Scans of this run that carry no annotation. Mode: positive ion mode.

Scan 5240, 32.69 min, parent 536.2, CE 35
strong, > 30 %: m/z 177.0, 195.0, 324.9
medium, 10–30 %: m/z 271.0, 339.1, 342.2, 356.7
weak, ≤ 10 %: m/z 163.0, 288.8, 306.2, 338.5, 374.0, 518.0, 526.4

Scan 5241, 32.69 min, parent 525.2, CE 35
strong, > 30 %: m/z 327.2, 345.1, 507.3
medium, 10–30 %: m/z 363.1, 377.9, 453.4, 471.0, 472.9, 478.2, 478.8, 481.4, 508.1
weak, ≤ 10 %: m/z 217.1, 477.1

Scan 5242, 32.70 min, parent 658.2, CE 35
strong, > 30 %: m/z 234.0, 295.0, 320.1, 337.0, 529.2, 583.2, 640.2
medium, 10–30 %: m/z 511.0, 584.4
weak, ≤ 10 %: m/z 294.0, 355.2, 494.1, 599.2, 618.2

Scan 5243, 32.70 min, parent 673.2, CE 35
strong, > 30 %: m/z 374.3, 472.4, 479.2, 595.5, 640.0, 655.3
medium, 10–30 %: m/z 242.2, 330.1, 504.7, 517.9, 544.1, 576.4, 586.4, 629.3

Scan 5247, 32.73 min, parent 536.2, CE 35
strong, > 30 %: m/z 177.0, 195.0, 325.0
medium, 10–30 %: m/z 162.9, 271.0, 288.7, 324.4, 338.8, 342.1
weak, ≤ 10 %: m/z 356.3, 404.5, 500.9, 506.3, 518.1

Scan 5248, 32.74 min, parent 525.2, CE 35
strong, > 30 %: m/z 345.1, 507.2
medium, 10–30 %: m/z 327.0, 363.2, 410.2, 498.8
weak, ≤ 10 %: m/z 213.1, 245.1, 279.1, 313.2, 347.9, 371.9, 374.7, 481.4

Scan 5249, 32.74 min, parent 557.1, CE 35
strong, > 30 %: m/z 357.1, 377.1, 378.2, 395.3, 538.6, 539.4, 545.3
medium, 10–30 %: m/z 311.3, 330.3, 351.1, 520.2, 530.7, 540.4, 547.5

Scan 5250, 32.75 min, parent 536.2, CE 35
strong, > 30 %: m/z 176.9, 178.2, 195.0, 196.1, 325.0, 326.0
medium, 10–30 %: m/z 162.9, 164.0, 289.2, 340.1, 342.9, 457.3, 470.6, 517.5

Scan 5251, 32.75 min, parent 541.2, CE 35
strong, > 30 %: m/z 347.1
medium, 10–30 %: m/z 329.2
weak, ≤ 10 %: m/z 185.0, 274.1, 316.9, 348.1, 379.3, 421.2, 473.7, 492.6, 500.2, 516.2, 523.4

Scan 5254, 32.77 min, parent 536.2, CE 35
strong, > 30 %: m/z 177.0, 195.0, 325.0
medium, 10–30 %: m/z 270.9, 289.1, 342.1
weak, ≤ 10 %: m/z 162.9, 180.1, 288.5, 338.9, 356.8, 410.4, 457.1, 518.3

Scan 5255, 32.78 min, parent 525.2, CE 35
strong, > 30 %: m/z 363.2, 507.2
medium, 10–30 %: m/z 213.0, 327.1, 345.2, 477.8, 489.3, 490.2, 511.8, 513.3
weak, ≤ 10 %: m/z 183.1, 274.8, 495.9, 516.0

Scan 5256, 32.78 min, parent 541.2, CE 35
strong, > 30 %: m/z 347.1
weak, ≤ 10 %: m/z 317.1, 329.1, 348.1, 379.2, 482.3, 523.2, 525.8

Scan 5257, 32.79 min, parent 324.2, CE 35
strong, > 30 %: m/z 268.1
weak, ≤ 10 %: m/z 212.1, 279.1

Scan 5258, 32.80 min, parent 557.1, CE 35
strong, > 30 %: m/z 377.1
medium, 10–30 %: m/z 378.2, 395.3, 513.6, 539.1, 540.2
weak, ≤ 10 %: m/z 243.0, 263.2, 307.2, 351.3, 360.3, 493.8, 531.8, 541.1

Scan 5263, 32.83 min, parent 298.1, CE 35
strong, > 30 %: m/z 135.9
weak, ≤ 10 %: m/z 96.9, 144.9, 162.9, 253.0

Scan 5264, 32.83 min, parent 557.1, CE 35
strong, > 30 %: m/z 377.1, 378.2, 395.1
medium, 10–30 %: m/z 539.2, 540.1
weak, ≤ 10 %: m/z 307.1, 351.2, 363.2, 425.2, 495.2, 524.6, 532.4, 538.2, 545.9

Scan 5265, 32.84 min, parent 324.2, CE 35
strong, > 30 %: m/z 268.1
weak, ≤ 10 %: m/z 212.1

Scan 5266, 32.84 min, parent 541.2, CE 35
strong, > 30 %: m/z 347.1
medium, 10–30 %: m/z 329.2
weak, ≤ 10 %: m/z 184.9, 317.2, 348.0, 379.0, 500.3, 503.9, 523.2, 530.0, 532.5

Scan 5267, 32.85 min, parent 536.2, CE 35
strong, > 30 %: m/z 177.0, 195.1, 196.0, 325.2, 326.1
medium, 10–30 %: m/z 162.8, 178.1, 340.2, 456.0, 474.0, 493.7, 509.4, 519.4, 528.4

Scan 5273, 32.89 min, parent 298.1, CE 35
strong, > 30 %: m/z 135.9
weak, ≤ 10 %: m/z 96.8, 144.9, 162.9, 253.0

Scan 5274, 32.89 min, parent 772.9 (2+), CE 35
strong, > 30 %: m/z 613.2, 723.6, 932.4, 933.4
medium, 10–30 %: m/z 514.2, 595.2, 607.3, 699.4, 755.2, 914.5, 1031.4
weak, ≤ 10 %: m/z 577.3, 614.4, 1167.6

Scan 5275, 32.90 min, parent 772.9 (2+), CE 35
strong, > 30 %: m/z 613.4, 932.4, 933.5
medium, 10–30 %: m/z 514.2, 607.3, 699.5, 723.6, 754.9, 755.7, 938.4, 1031.4
weak, ≤ 10 %: m/z 585.4, 614.2, 914.4

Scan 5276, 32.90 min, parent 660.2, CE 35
strong, > 30 %: m/z 264.0, 321.1, 393.1, 468.0, 531.2, 585.2
medium, 10–30 %: m/z 206.9, 236.0, 339.1, 365.1, 428.0, 642.2, 643.2
weak, ≤ 10 %: m/z 513.1

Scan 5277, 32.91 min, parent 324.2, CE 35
strong, > 30 %: m/z 268.1
weak, ≤ 10 %: m/z 212.1, 279.1

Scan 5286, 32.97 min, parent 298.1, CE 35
strong, > 30 %: m/z 135.9
weak, ≤ 10 %: m/z 96.9, 144.9, 163.0, 253.0

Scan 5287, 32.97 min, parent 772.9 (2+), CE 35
strong, > 30 %: m/z 613.3, 932.4
medium, 10–30 %: m/z 514.2, 699.5, 723.6, 755.2, 933.5, 1031.5
weak, ≤ 10 %: m/z 577.3, 585.4, 595.4, 607.3, 938.5, 1167.6

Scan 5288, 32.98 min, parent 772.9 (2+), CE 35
strong, > 30 %: m/z 613.3, 723.7, 932.4, 933.4
medium, 10–30 %: m/z 514.2, 607.3, 614.3, 699.6, 755.1, 764.0, 1031.5
weak, ≤ 10 %: m/z 595.2, 1032.6, 1167.5

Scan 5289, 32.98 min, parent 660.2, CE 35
strong, > 30 %: m/z 263.9, 393.1, 531.1, 585.2
medium, 10–30 %: m/z 236.0, 321.0, 339.1, 468.1
weak, ≤ 10 %: m/z 207.0, 274.1, 297.0, 428.1, 513.1, 642.2

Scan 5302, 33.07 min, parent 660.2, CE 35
strong, > 30 %: m/z 264.0, 393.0, 531.1, 585.3
medium, 10–30 %: m/z 339.0, 468.1
weak, ≤ 10 %: m/z 206.9, 236.0, 274.1, 297.1, 404.9, 428.1, 513.1, 642.1

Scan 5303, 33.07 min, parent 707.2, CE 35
strong, > 30 %: m/z 295.0, 312.8, 341.0, 401.1, 464.5, 486.8, 494.9, 514.5, 515.2, 572.1, 613.3, 654.8, 670.7, 689.1

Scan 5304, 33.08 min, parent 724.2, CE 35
strong, > 30 %: m/z 514.9, 706.1, 706.9
medium, 10–30 %: m/z 486.8, 514.0
weak, ≤ 10 %: m/z 295.1, 340.8, 358.7, 468.8, 655.2, 670.0, 689.1, 697.5, 698.2

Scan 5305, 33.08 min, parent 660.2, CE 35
strong, > 30 %: m/z 264.0, 265.0, 393.0, 531.1, 532.1, 585.1, 586.3
medium, 10–30 %: m/z 394.2, 468.2, 469.2, 643.2
weak, ≤ 10 %: m/z 236.0, 297.0, 338.9

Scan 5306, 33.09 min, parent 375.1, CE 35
strong, > 30 %: m/z 127.0
weak, ≤ 10 %: m/z 331.2, 357.1

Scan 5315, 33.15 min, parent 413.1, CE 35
strong, > 30 %: m/z 281.0
weak, ≤ 10 %: m/z 162.0, 268.1

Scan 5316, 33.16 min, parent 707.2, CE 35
strong, > 30 %: m/z 295.2, 487.0, 514.3, 658.2, 661.7, 670.3, 675.5, 688.4
medium, 10–30 %: m/z 324.2, 339.0, 545.4, 568.1, 600.3, 629.0

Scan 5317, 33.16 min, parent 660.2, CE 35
strong, > 30 %: m/z 264.0, 265.0, 393.0, 531.0, 532.1, 586.2
medium, 10–30 %: m/z 236.0, 339.0, 394.0, 444.3, 468.0, 469.2, 585.1, 628.8

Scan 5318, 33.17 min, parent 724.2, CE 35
strong, > 30 %: m/z 514.8, 706.8
weak, ≤ 10 %: m/z 295.2, 340.6, 358.8, 439.8, 468.3, 469.0, 486.8, 663.7, 689.1, 696.4, 705.1, 706.0

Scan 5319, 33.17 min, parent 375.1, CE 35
strong, > 30 %: m/z 126.9
weak, ≤ 10 %: m/z 331.3, 357.2

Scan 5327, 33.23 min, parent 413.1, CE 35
strong, > 30 %: m/z 281.0
weak, ≤ 10 %: m/z 162.0, 268.2

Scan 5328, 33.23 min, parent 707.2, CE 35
strong, > 30 %: m/z 295.0, 430.8, 468.8, 515.0, 532.2, 616.6, 644.2, 650.5, 653.3, 663.2, 687.8, 688.9, 692.1, 695.8

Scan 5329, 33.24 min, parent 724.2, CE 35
strong, > 30 %: m/z 514.9, 706.7
weak, ≤ 10 %: m/z 295.1, 339.9, 340.9, 358.5, 359.2, 440.8, 468.6, 469.3, 486.9, 514.2, 665.9, 689.2

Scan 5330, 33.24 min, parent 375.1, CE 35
strong, > 30 %: m/z 126.9
weak, ≤ 10 %: m/z 357.2

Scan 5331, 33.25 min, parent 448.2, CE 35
strong, > 30 %: m/z 259.1, 284.2, 301.1, 319.2, 406.2, 430.2
medium, 10–30 %: m/z 302.0, 431.1
weak, ≤ 10 %: m/z 216.1, 229.9, 277.1, 388.3, 402.3, 413.1

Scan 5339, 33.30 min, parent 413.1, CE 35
strong, > 30 %: m/z 281.1
weak, ≤ 10 %: m/z 162.0, 268.2, 369.2

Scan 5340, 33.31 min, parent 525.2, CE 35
strong, > 30 %: m/z 295.1, 345.1, 363.1, 507.2
medium, 10–30 %: m/z 327.1, 333.3, 442.2, 476.4
weak, ≤ 10 %: m/z 322.9, 378.2, 469.9, 471.0, 515.7, 518.3

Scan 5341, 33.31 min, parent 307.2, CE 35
strong, > 30 %: m/z 215.1, 243.1
medium, 10–30 %: m/z 262.0
weak, ≤ 10 %: m/z 289.1

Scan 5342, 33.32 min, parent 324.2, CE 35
strong, > 30 %: m/z 268.1
weak, ≤ 10 %: m/z 212.1, 306.1

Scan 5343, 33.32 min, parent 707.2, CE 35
strong, > 30 %: m/z 296.1, 340.8, 502.1, 527.1, 560.4, 612.0, 627.5, 654.5, 663.5, 671.1, 672.3, 685.6, 689.3, 690.6

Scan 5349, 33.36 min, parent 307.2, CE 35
strong, > 30 %: m/z 215.1, 243.1
medium, 10–30 %: m/z 262.0
weak, ≤ 10 %: m/z 144.0, 289.0

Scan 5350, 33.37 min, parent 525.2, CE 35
strong, > 30 %: m/z 345.1, 363.0, 507.1
medium, 10–30 %: m/z 183.0, 295.1, 327.1, 489.4, 508.5
weak, ≤ 10 %: m/z 247.0, 289.1, 357.5, 418.7, 452.1, 479.0

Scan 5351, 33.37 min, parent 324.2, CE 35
strong, > 30 %: m/z 268.1
weak, ≤ 10 %: m/z 212.1, 279.1, 306.1

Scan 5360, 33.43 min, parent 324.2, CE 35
strong, > 30 %: m/z 268.1
weak, ≤ 10 %: m/z 212.0, 288.1, 306.1

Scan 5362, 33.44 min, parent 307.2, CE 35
strong, > 30 %: m/z 215.1, 243.1
medium, 10–30 %: m/z 262.1
weak, ≤ 10 %: m/z 144.0, 244.1, 271.0, 289.1, 298.4

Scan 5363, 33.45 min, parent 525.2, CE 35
strong, > 30 %: m/z 327.1, 345.0, 507.2
medium, 10–30 %: m/z 183.0, 363.1, 497.6
weak, ≤ 10 %: m/z 155.0, 201.0, 295.0, 308.0, 350.1, 438.3, 501.6, 515.8

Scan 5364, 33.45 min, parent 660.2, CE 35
strong, > 30 %: m/z 264.0, 393.1, 531.1, 585.2
medium, 10–30 %: m/z 207.0, 236.0, 339.0, 468.1, 513.2, 642.3
weak, ≤ 10 %: m/z 219.1, 321.2, 488.3, 640.5

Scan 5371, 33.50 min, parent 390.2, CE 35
strong, > 30 %: m/z 183.0
medium, 10–30 %: m/z 344.7
weak, ≤ 10 %: m/z 125.0, 133.0, 164.9, 344.1, 372.1

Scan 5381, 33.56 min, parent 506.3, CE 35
strong, > 30 %: m/z 461.0
medium, 10–30 %: m/z 314.1
weak, ≤ 10 %: m/z 296.0, 313.5, 344.1, 348.1, 439.7, 443.1, 487.4, 497.8

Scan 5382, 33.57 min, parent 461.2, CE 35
strong, > 30 %: m/z 314.0
medium, 10–30 %: m/z 296.1, 348.1, 443.3
weak, ≤ 10 %: m/z 247.2, 268.0, 280.9, 285.9, 328.1, 387.2, 402.4, 404.4, 444.3, 449.4

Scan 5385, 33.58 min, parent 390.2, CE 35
strong, > 30 %: m/z 182.9
medium, 10–30 %: m/z 344.7
weak, ≤ 10 %: m/z 132.9, 165.1, 203.2, 313.1, 326.9, 331.5, 343.9, 354.3, 357.4, 369.2, 372.2, 380.7

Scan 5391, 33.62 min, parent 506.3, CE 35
strong, > 30 %: m/z 461.1
medium, 10–30 %: m/z 314.1
weak, ≤ 10 %: m/z 343.8, 443.2

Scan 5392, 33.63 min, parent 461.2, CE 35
strong, > 30 %: m/z 313.9
medium, 10–30 %: m/z 295.9, 443.1
weak, ≤ 10 %: m/z 209.1, 247.0, 281.0, 285.9, 299.3, 348.3, 380.7, 396.7, 423.4, 437.7, 441.2

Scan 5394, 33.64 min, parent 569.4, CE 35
strong, > 30 %: m/z 441.3, 551.4
weak, ≤ 10 %: m/z 185.0, 213.1, 226.0, 231.1, 294.5, 310.2, 321.3, 344.2, 393.3, 438.4, 505.9, 552.5

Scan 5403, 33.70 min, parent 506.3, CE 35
strong, > 30 %: m/z 461.1
medium, 10–30 %: m/z 314.1
weak, ≤ 10 %: m/z 443.2, 488.2

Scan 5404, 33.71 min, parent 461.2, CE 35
strong, > 30 %: m/z 314.0
medium, 10–30 %: m/z 296.1, 348.2, 443.1
weak, ≤ 10 %: m/z 148.0, 243.0, 247.3, 261.2, 286.0, 350.0, 370.7, 387.7, 400.0, 426.4

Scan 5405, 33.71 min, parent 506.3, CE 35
strong, > 30 %: m/z 462.2
medium, 10–30 %: m/z 315.0, 461.2
weak, ≤ 10 %: m/z 296.3, 314.1, 345.3, 349.2, 447.9, 471.3, 473.2, 489.3, 490.3, 496.2, 498.5

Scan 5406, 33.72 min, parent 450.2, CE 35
strong, > 30 %: m/z 145.0, 217.1, 234.8, 252.8, 294.9, 300.9, 432.2
medium, 10–30 %: m/z 162.8, 205.1, 252.1, 265.2, 288.2, 403.5, 405.4

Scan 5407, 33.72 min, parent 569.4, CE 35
strong, > 30 %: m/z 441.3, 551.4
medium, 10–30 %: m/z 226.2, 552.4
weak, ≤ 10 %: m/z 185.0, 213.0, 310.0, 321.2, 344.2, 393.4, 438.3, 496.5, 537.1, 543.0

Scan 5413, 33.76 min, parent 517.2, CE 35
strong, > 30 %: m/z 163.1, 324.8
medium, 10–30 %: m/z 300.2, 418.7, 423.9, 431.2, 451.9, 456.8, 462.1, 471.2, 473.3, 482.2, 495.7, 499.3

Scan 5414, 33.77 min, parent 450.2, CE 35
strong, > 30 %: m/z 145.0, 217.1, 234.9, 252.8, 300.9
medium, 10–30 %: m/z 162.7, 205.1, 229.1, 247.1, 258.8, 270.6, 295.0, 318.1, 432.6

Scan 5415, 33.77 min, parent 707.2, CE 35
strong, > 30 %: m/z 295.3, 515.0, 535.7, 545.3, 575.2, 576.4, 653.1, 673.9, 678.3, 689.3, 694.7, 695.8
medium, 10–30 %: m/z 326.1, 675.5

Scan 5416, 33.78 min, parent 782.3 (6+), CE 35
strong, > 30 %: m/z 736.2, 757.5, 770.9, 883.2, 905.0, 908.9, 911.9, 912.5
medium, 10–30 %: m/z 760.2, 769.0, 863.5, 879.4, 886.6, 889.6

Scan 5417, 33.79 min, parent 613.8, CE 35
strong, > 30 %: m/z 341.1, 466.2, 569.2, 587.6, 595.2, 596.2
medium, 10–30 %: m/z 342.2, 358.2, 433.1, 441.9, 450.2, 451.5, 484.5, 509.3

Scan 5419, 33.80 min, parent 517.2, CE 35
strong, > 30 %: m/z 162.9, 324.9, 471.3
medium, 10–30 %: m/z 285.2, 317.3, 385.2, 423.3, 428.3, 479.3, 499.1, 507.6
weak, ≤ 10 %: m/z 453.6, 481.4, 500.2

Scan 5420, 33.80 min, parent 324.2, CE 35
strong, > 30 %: m/z 268.1
weak, ≤ 10 %: m/z 212.1, 278.8, 306.0

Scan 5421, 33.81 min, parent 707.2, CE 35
strong, > 30 %: m/z 380.2, 545.4, 553.6, 573.1, 632.7, 661.7, 662.5, 668.4, 671.0, 684.7, 688.7, 689.4
medium, 10–30 %: m/z 492.8, 631.9

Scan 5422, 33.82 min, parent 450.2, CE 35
strong, > 30 %: m/z 145.0, 217.0, 234.9, 264.9, 294.8, 300.9
medium, 10–30 %: m/z 162.9, 175.1, 187.0, 204.9, 247.0, 252.6, 258.7, 432.4

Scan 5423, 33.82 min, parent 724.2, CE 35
strong, > 30 %: m/z 514.8, 706.8
medium, 10–30 %: m/z 295.1, 486.8, 689.2, 705.5
weak, ≤ 10 %: m/z 340.9, 366.2, 574.2, 653.2, 661.3, 666.9, 688.5, 706.2

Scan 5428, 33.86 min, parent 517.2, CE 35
strong, > 30 %: m/z 163.1, 324.9
medium, 10–30 %: m/z 355.3, 482.5, 498.9
weak, ≤ 10 %: m/z 282.9, 310.9, 374.0, 428.1, 443.7, 453.1, 473.3, 480.1, 513.9

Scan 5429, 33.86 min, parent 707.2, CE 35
strong, > 30 %: m/z 295.1, 514.7, 545.2, 685.0
medium, 10–30 %: m/z 313.3, 486.9, 505.2, 527.1, 661.9, 667.0, 681.4, 688.5, 689.4, 697.5

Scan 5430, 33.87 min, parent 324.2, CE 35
strong, > 30 %: m/z 268.1
weak, ≤ 10 %: m/z 212.1, 278.9, 306.0

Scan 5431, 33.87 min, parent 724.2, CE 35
strong, > 30 %: m/z 514.8, 706.8
medium, 10–30 %: m/z 295.1, 706.2
weak, ≤ 10 %: m/z 340.7, 486.7, 487.3, 515.5, 545.1, 561.2, 689.0, 695.5, 705.5, 712.1

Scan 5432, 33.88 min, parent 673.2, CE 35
strong, > 30 %: m/z 344.2
medium, 10–30 %: m/z 330.0, 427.3, 485.4, 511.2, 527.4, 541.2, 544.1, 547.5, 549.2, 635.0, 637.2, 655.4, 665.0

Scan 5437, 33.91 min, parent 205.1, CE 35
strong, > 30 %: m/z 188.0

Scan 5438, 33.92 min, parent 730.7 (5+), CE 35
strong, > 30 %: m/z 704.3, 707.7
medium, 10–30 %: m/z 700.9, 708.6, 715.8, 720.2, 721.4, 839.1, 880.0, 884.9
weak, ≤ 10 %: m/z 712.4, 718.1, 840.1, 876.3

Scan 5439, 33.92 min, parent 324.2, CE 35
strong, > 30 %: m/z 268.1
weak, ≤ 10 %: m/z 212.1, 288.1, 306.0

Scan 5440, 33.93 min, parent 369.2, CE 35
strong, > 30 %: m/z 131.9, 231.0, 358.6, 360.0
medium, 10–30 %: m/z 325.5, 327.3, 328.1, 339.0, 351.1
weak, ≤ 10 %: m/z 202.9, 254.9, 278.8, 316.0, 352.2

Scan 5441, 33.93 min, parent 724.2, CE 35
strong, > 30 %: m/z 514.8, 706.7
medium, 10–30 %: m/z 295.1, 486.8, 706.1
weak, ≤ 10 %: m/z 340.7, 561.1, 615.9, 666.8, 689.2, 705.3, 708.8, 714.7, 715.4

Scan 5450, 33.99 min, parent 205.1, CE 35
strong, > 30 %: m/z 188.0

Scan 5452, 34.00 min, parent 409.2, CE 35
strong, > 30 %: m/z 188.0, 205.1
weak, ≤ 10 %: m/z 146.0, 363.0, 390.9, 392.0, 397.1, 400.0

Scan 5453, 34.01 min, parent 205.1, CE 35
strong, > 30 %: m/z 189.0
weak, ≤ 10 %: m/z 188.2

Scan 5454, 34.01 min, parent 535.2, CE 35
strong, > 30 %: m/z 188.1, 205.1, 373.1, 517.5
medium, 10–30 %: m/z 187.4, 291.2, 374.1, 449.5, 464.8, 468.3, 473.3, 485.4, 496.5, 512.9

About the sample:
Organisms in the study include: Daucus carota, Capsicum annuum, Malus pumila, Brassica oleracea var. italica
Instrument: LTQ-FT (Thermo Fisher Scientific)
This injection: tissue: root; isolate: KDRI2022_SE62_KP003; organism: Daucus carota
Dataset: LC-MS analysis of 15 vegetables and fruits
